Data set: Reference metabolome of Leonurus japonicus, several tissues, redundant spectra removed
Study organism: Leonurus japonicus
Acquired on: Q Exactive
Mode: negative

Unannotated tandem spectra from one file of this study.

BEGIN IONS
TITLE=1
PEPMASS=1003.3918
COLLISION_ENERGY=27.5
79.9574 7
96.9602 100
899.3463 6
END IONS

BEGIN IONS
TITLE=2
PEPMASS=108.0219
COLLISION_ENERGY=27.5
66.0348 7
67.0300 5
80.0267 5
80.0505 3
81.0347 6
108.0218 100
END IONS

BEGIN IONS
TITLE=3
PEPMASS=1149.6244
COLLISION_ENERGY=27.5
96.0075 8
113.0703 6
129.1013 4
151.0854 8
155.0803 3
184.1091 3
186.1249 11
209.1296 5
212.1042 5
265.1670 8
279.1829 9
283.1778 14
297.1934 3
380.2305 5
1016.6308 37
1095.6372 17
1113.6472 100
END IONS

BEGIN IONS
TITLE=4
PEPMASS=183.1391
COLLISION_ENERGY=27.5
69.4266 2
183.1391 100
END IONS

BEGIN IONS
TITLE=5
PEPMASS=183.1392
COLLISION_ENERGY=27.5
69.2412 2
167.9943 1
183.1391 100
END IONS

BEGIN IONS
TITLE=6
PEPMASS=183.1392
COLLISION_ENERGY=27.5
69.2457 1
69.2497 1
98.2183 1
183.1391 100
END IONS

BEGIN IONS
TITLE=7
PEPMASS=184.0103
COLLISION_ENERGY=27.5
59.0138 16
131.1690 5
140.0206 43
142.0000 13
184.0102 100
END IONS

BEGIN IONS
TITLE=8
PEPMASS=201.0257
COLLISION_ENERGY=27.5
59.0138 100
157.0357 6
201.0257 11
END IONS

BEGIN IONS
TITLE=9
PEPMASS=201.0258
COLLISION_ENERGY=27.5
59.0138 100
157.0358 6
201.0257 8
END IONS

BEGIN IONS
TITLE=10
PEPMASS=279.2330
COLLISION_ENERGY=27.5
69.3069 2
169.9596 1
279.2330 100
END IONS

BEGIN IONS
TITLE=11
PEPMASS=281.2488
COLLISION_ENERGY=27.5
62.4505 1
78.4275 1
83.0506 1
97.9405 1
98.2254 1
105.1729 1
114.3283 1
147.4907 1
167.4083 1
281.2486 100
END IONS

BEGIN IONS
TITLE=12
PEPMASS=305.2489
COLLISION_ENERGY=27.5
70.6766 2
82.3171 1
85.7351 1
91.0809 2
127.6734 1
219.4251 2
305.2488 100
END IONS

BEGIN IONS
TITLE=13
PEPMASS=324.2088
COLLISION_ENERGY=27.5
171.0449 22
183.0120 100
228.2274 20
END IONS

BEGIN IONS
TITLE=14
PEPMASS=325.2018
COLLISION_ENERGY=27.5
57.0344 7
71.0502 7
97.0658 10
125.0971 27
137.0976 15
167.1443 51
168.1485 7
193.1598 29
207.1754 30
249.1861 77
255.7731 5
275.1654 18
281.2123 67
289.1823 5
293.1758 32
307.1917 100
308.1962 10
325.2048 54
END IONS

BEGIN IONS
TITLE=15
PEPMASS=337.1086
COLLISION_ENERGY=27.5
96.9602 47
235.0766 13
251.0715 10
263.0709 7
266.0955 6
279.0664 85
280.0692 6
291.0665 38
292.0735 10
294.0901 9
306.0898 28
307.0616 100
307.0946 6
308.0648 10
321.0771 6
322.0848 65
323.0884 6
337.1049 51
END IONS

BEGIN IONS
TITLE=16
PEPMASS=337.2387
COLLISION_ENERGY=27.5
337.2386 100
END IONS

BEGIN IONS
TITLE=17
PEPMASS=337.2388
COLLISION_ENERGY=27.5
69.5566 1
96.9604 1
337.2387 100
END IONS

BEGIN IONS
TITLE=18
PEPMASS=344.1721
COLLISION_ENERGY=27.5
69.7131 100
122.6680 31
175.3812 29
183.1073 32
183.1805 39
257.5090 30
END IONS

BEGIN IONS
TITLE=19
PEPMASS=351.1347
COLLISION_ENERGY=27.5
71.0138 11
74.9619 6
128.9725 3
177.0924 4
192.1155 7
192.9591 5
205.1232 3
220.1470 49
221.1547 100
222.1588 8
236.1057 73
237.1103 5
275.1659 4
278.1057 4
279.1126 4
293.1762 17
333.1233 6
351.1348 54
END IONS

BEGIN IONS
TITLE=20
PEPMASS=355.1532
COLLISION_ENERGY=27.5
56.9673 36
59.0138 78
85.0297 53
95.0505 40
130.0875 100
137.9839 39
152.9962 81
218.8618 40
239.1284 51
303.7864 41
END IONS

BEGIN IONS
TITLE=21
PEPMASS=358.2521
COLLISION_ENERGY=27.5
70.5089 76
71.3869 77
124.8391 89
125.3657 79
226.6746 100
310.8842 100
END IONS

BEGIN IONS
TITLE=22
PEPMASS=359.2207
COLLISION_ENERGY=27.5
59.0139 23
277.2174 100
278.2209 10
359.2205 19
END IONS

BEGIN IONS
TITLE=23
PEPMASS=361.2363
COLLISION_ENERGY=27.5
59.0138 21
279.2332 100
280.2368 11
361.2355 19
END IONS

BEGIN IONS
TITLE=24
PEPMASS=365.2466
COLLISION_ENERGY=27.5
148.8618 100
340.0346 98
347.2562 99
END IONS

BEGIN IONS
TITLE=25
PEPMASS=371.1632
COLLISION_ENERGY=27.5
57.0345 32
59.0139 86
69.0346 29
71.0137 66
85.0296 100
126.1533 27
143.1078 39
162.0329 29
177.0553 29
209.0314 42
261.1515 42
317.1771 44
325.3615 29
371.1647 59
END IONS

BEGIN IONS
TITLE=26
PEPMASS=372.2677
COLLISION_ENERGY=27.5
57.8834 74
58.3095 78
132.4585 100
197.6376 91
199.2123 82
203.8093 80
361.3180 92
END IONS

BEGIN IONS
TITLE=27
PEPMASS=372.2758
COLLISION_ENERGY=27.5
62.1251 56
70.1553 100
118.5330 53
138.3920 58
160.8844 57
164.4097 56
179.7492 54
END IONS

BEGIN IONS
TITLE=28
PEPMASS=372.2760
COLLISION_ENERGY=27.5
53.6277 79
59.1619 76
69.9003 77
114.8026 80
116.4498 77
118.5760 100
END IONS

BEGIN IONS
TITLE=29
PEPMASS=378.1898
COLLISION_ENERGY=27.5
61.9884 100
END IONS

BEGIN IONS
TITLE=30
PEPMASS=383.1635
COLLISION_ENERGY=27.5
59.0139 44
61.6510 30
65.6493 31
69.4934 100
135.6271 27
138.2430 33
152.3701 27
201.7271 27
214.3674 27
248.6458 27
263.7271 31
291.1928 25
END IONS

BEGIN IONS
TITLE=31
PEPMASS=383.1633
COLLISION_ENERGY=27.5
59.0137 71
61.9882 100
70.6058 82
81.5178 43
97.7141 42
100.1425 47
263.7560 49
END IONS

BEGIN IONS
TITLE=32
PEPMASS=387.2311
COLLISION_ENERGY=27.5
91.0631 97
267.8725 100
321.8507 92
360.7915 86
END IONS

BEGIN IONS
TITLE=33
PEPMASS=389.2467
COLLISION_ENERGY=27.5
59.0140 95
70.9551 99
137.0126 83
276.8069 83
280.3494 100
363.8976 80
385.8735 98
END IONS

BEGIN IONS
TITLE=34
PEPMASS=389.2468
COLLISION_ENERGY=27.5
69.1837 100
77.8319 15
87.4483 16
271.9212 18
END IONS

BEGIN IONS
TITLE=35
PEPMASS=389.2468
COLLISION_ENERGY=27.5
50.9111 96
51.0651 90
88.0633 92
219.1896 100
END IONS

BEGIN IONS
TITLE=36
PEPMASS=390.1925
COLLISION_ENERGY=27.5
53.6568 36
58.4291 34
59.0139 42
69.4407 100
69.4448 100
98.2262 80
103.5766 43
113.3827 37
275.9336 44
END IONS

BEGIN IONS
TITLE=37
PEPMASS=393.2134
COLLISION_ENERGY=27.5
59.0139 100
END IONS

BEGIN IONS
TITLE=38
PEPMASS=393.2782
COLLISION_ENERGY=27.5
52.9044 78
225.0208 88
305.0775 92
319.2544 100
327.2411 99
END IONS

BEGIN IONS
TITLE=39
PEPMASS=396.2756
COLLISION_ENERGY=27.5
76.9296 20
96.9604 55
99.9258 33
118.8999 100
END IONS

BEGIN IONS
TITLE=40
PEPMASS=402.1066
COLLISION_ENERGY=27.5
59.0139 19
82.0565 8
94.9208 12
364.1334 22
402.1070 100
END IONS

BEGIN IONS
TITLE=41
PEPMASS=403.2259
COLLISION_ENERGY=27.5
59.0139 37
61.9883 79
192.0433 100
318.1706 50
END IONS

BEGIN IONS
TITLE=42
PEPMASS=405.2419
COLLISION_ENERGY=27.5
57.2040 44
59.0136 89
61.9883 100
69.5309 52
71.3913 46
98.2232 64
123.6685 47
165.0403 54
214.4605 51
238.6790 47
END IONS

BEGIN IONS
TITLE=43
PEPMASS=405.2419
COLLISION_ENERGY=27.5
57.2040 44
59.0136 89
61.9883 100
69.5309 52
71.3913 46
98.2232 64
123.6685 47
165.0403 54
214.4605 51
238.6790 47
END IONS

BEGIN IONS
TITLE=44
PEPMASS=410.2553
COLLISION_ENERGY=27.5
59.0138 28
61.9883 33
71.0137 29
136.0410 34
164.0354 63
171.0460 41
192.2420 36
196.0616 76
213.2732 34
238.0830 100
284.1874 28
294.2165 37
350.1119 57
END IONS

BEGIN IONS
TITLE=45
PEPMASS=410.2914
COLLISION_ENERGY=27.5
64.0321 42
67.7733 37
69.1849 40
69.2876 100
69.2915 100
71.4975 42
83.7381 43
84.6733 34
END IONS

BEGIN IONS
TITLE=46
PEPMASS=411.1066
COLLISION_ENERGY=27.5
52.9328 6
54.7170 5
67.4948 5
69.3184 5
84.2418 6
149.2720 6
195.2550 6
217.5462 6
323.3072 6
343.6309 7
411.1064 100
END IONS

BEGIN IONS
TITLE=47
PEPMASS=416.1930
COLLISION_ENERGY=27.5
59.0138 100
78.8756 33
83.0161 39
85.0296 39
95.8792 35
111.0453 92
132.8404 35
174.1170 35
324.1145 38
345.1710 78
363.1800 55
377.3668 37
END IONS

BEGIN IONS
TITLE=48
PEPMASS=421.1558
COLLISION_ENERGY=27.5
59.0137 52
70.0655 45
70.0687 70
163.1134 60
232.1645 32
244.8874 35
249.0758 46
264.1001 51
279.1250 69
281.7843 36
323.2215 48
389.1648 52
421.1527 100
END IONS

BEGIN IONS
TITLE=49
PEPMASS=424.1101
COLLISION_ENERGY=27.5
61.9883 100
END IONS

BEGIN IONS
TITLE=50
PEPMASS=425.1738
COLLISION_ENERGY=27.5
59.0137 100
71.0139 59
95.0370 46
193.7695 38
255.0301 73
298.0462 41
309.2057 46
END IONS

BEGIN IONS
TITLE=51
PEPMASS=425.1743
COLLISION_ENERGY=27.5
59.0138 52
60.7192 41
64.9134 43
69.8391 100
78.1788 46
106.1980 47
205.9261 45
END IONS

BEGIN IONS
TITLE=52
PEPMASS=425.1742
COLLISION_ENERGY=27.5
61.9882 100
69.0901 54
94.0811 79
372.8741 84
419.4739 69
END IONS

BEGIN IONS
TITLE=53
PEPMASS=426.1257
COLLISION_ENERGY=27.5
61.9883 100
END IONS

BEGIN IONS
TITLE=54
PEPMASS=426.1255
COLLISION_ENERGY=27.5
61.9883 100
END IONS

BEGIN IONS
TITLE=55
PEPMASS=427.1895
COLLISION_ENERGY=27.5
69.3330 76
69.3369 100
83.5556 35
101.7597 40
125.4561 37
219.9821 39
239.3406 41
END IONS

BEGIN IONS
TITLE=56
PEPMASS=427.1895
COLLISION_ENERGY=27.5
54.2354 76
54.7184 68
55.3230 65
61.9883 72
64.0532 69
78.6601 100
92.1541 67
102.9436 76
111.2150 65
114.7375 76
143.4594 73
371.6483 81
END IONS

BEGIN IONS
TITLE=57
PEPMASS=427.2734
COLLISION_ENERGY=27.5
59.0136 54
145.1218 45
210.7959 47
221.1552 100
END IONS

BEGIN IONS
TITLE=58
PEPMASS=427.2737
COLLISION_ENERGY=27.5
103.1061 29
126.1323 28
268.8042 31
427.2716 100
END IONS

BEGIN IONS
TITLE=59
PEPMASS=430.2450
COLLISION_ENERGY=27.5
59.0137 43
61.9883 52
96.9602 94
96.9693 25
99.9259 27
118.8999 43
119.0503 27
126.0646 25
145.0293 100
163.0411 32
215.1315 25
275.0279 23
293.1196 19
294.1323 22
371.0979 23
END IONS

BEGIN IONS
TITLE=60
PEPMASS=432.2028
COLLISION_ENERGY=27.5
53.1299 26
57.8582 25
59.0137 30
66.0370 27
69.2971 26
69.3828 100
69.3868 67
107.7613 28
134.6589 28
139.5991 28
284.4004 28
END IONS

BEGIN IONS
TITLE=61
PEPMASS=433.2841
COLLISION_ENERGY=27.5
55.6669 38
63.8770 39
71.0990 71
98.2539 46
140.7961 40
192.9588 100
240.3443 44
242.3436 46
END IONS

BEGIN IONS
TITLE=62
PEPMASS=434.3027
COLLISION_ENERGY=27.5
59.0141 34
83.0506 49
112.9639 36
125.8743 32
127.8715 38
154.1088 32
160.8421 36
162.8401 48
286.8134 33
391.2956 78
397.1246 34
399.1200 100
END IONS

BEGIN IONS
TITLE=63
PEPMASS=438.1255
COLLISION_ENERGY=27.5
61.9883 100
END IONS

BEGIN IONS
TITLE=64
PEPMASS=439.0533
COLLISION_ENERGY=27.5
96.9602 100
133.0297 5
161.0245 23
179.0350 5
277.0031 11
341.0880 11
END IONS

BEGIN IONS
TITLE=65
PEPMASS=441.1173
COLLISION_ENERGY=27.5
59.0138 72
61.9884 100
62.0252 24
78.9185 25
111.0379 22
112.9724 20
229.0977 22
239.0573 28
247.1801 22
282.9001 24
327.6954 20
441.1167 73
END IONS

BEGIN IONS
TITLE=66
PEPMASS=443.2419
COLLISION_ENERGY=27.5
59.0138 100
301.2176 38
302.2210 4
319.2278 8
361.2387 76
362.2425 9
443.2421 32
END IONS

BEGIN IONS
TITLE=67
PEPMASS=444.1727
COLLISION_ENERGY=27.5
59.0138 3
61.9884 100
END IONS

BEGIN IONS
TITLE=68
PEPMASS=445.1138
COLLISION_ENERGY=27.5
78.9591 52
96.9697 100
END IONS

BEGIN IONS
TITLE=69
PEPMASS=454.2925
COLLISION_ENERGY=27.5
61.9883 100
END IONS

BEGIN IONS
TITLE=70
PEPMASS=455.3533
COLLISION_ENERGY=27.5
184.1098 1
212.9045 1
383.4734 1
455.3534 100
END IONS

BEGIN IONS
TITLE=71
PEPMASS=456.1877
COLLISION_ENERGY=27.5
59.0139 6
61.9883 100
END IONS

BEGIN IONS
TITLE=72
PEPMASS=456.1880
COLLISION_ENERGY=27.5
61.9883 100
END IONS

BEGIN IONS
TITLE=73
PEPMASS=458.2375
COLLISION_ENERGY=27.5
60.0091 75
163.1133 4
337.2176 100
338.2210 12
458.2373 12
END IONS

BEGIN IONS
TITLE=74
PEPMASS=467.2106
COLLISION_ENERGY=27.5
99.9259 6
100.9337 44
115.9209 100
116.9209 5
116.9288 8
172.9547 7
467.2098 5
END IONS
